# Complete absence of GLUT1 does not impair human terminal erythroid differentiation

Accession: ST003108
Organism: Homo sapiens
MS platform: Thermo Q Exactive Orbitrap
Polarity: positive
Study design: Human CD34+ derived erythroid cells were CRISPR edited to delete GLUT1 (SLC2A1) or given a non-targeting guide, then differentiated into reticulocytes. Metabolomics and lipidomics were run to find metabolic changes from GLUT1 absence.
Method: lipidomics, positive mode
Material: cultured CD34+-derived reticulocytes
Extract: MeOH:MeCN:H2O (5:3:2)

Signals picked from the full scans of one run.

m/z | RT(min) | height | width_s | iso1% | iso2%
158.973 | 4.79 | 1.5e5 | 6 | - | -
236.073 | 4.79 | 1.5e5 | 6 | - | -
206.992 | 4.79 | 1.5e5 | 5 | - | -
263.160 | 4.79 | 1.5e5 | 5 | - | -
244.139 | 4.79 | 1.5e5 | 6 | - | -
200.096 | 4.79 | 1.4e5 | 5 | - | -
279.148 | 4.79 | 1.3e5 | 5 | - | -
239.106 | 4.79 | 1.3e5 | 5 | - | -
216.981 | 4.79 | 1.2e5 | 5 | - | -
226.023 | 4.79 | 1.1e5 | 5 | - | -
219.127 | 4.79 | 1.1e5 | 5 | - | -
217.111 | 4.79 | 1.1e5 | 5 | - | -
208.991 | 4.79 | 1.0e5 | 5 | - | -
179.048 | 4.79 | 1.0e5 | 8 | - | -
211.012 | 4.79 | 1.0e5 | 6 | - | -
180.102 | 4.79 | 9.1e4 | 55 | - | -
260.154 | 4.79 | 8.8e4 | 5 | - | -
236.012 | 4.79 | 8.6e4 | 6 | - | -
150.128 | 4.79 | 7.8e4 | 8 | - | -
215.983 | 4.79 | 7.5e4 | 5 | - | -
368.425 | 4.79 | 7.3e4 | 8 | - | -
263.092 | 4.79 | 7.1e4 | 6 | - | -
279.184 | 4.79 | 6.2e4 | 8 | - | -
198.080 | 4.79 | 5.8e4 | 5 | - | -
172.976 | 4.79 | 5.8e4 | 13 | - | -
236.043 | 4.79 | 5.6e4 | 40 | - | -
241.086 | 4.79 | 5.5e4 | 6 | - | -
203.034 | 4.79 | 5.3e4 | 8 | - | -
175.955 | 4.79 | 5.1e4 | 8 | - | -
244.061 | 4.79 | 4.7e4 | 8 | - | -
277.285 | 4.79 | 4.4e4 | 50 | - | -
176.983 | 4.79 | 3.8e4 | 50 | - | -
327.272 | 4.79 | 3.2e4 | 5 | - | -
144.983 | 4.79 | 2.4e4 | 8 | - | -
182.022 | 4.81 | 2.1e5 | 6 | - | -
180.045 | 4.81 | 2.0e5 | 5 | - | -
160.017 | 4.81 | 2.0e5 | 6 | - | -
202.994 | 4.81 | 1.8e5 | 5 | - | -
216.053 | 4.81 | 1.8e5 | 5 | - | -
181.028 | 4.81 | 1.6e5 | 6 | - | -
221.222 | 4.81 | 1.5e5 | 6 | - | -
160.007 | 4.81 | 1.4e5 | 5 | - | -
142.991 | 4.81 | 1.2e5 | 5 | - | -
217.012 | 4.81 | 1.1e5 | 40 | - | -
159.970 | 4.81 | 9.9e4 | 5 | - | -
176.997 | 4.81 | 9.7e4 | 5 | - | -
143.981 | 4.81 | 9.4e4 | 5 | - | -
237.063 | 4.81 | 8.7e4 | 5 | - | -
175.985 | 4.81 | 8.5e4 | 6 | - | -
216.017 | 4.81 | 8.0e4 | 5 | - | -
184.018 | 4.81 | 7.7e4 | 6 | - | -
380.183 | 4.81 | 7.7e4 | 6 | - | -
174.957 | 4.81 | 6.4e4 | 5 | - | -
398.194 | 4.81 | 5.9e4 | 5 | - | -
616.177 | 4.81 | 3.2e4 | 6 | - | -
431.388 | 4.83 | 2.0e5 | 4 | - | -
129.139 | 4.83 | 1.6e5 | 6 | - | -
280.954 | 4.83 | 1.0e5 | 5 | - | -
215.223 | 4.83 | 9.3e4 | 5 | - | -
180.147 | 4.83 | 6.4e4 | 5 | - | -
127.123 | 4.83 | 3.9e4 | 84 | - | -
282.950 | 4.83 | 3.8e4 | 5 | - | -
261.131 | 4.85 | 1.1e5 | 10 | - | -
231.218 | 4.85 | 7.4e4 | 5 | - | -
782.569 | 4.85 | 6.9e4 | 5 | - | -
760.585 | 4.85 | 6.6e4 | 5 | - | -
249.205 | 4.85 | 5.6e4 | 5 | - | -
362.957 | 4.85 | 4.7e4 | 5 | - | -
758.570 | 4.85 | 4.6e4 | 8 | - | -
305.157 | 4.85 | 3.0e4 | 5 | - | -
186.996 | 4.87 | 1.3e5 | 9 | - | -
205.065 | 4.87 | 5.9e4 | 8 | - | -
226.988 | 4.87 | 4.9e4 | 8 | - | -
519.344 | 4.87 | 3.9e4 | 21 | - | -
417.260 | 4.87 | 2.5e4 | 7 | - | -
491.297 | 4.87 | 1.7e4 | 5 | - | -
421.255 | 4.87 | 1.6e4 | 5 | - | -
265.123 | 4.89 | 5.2e4 | 8 | - | -
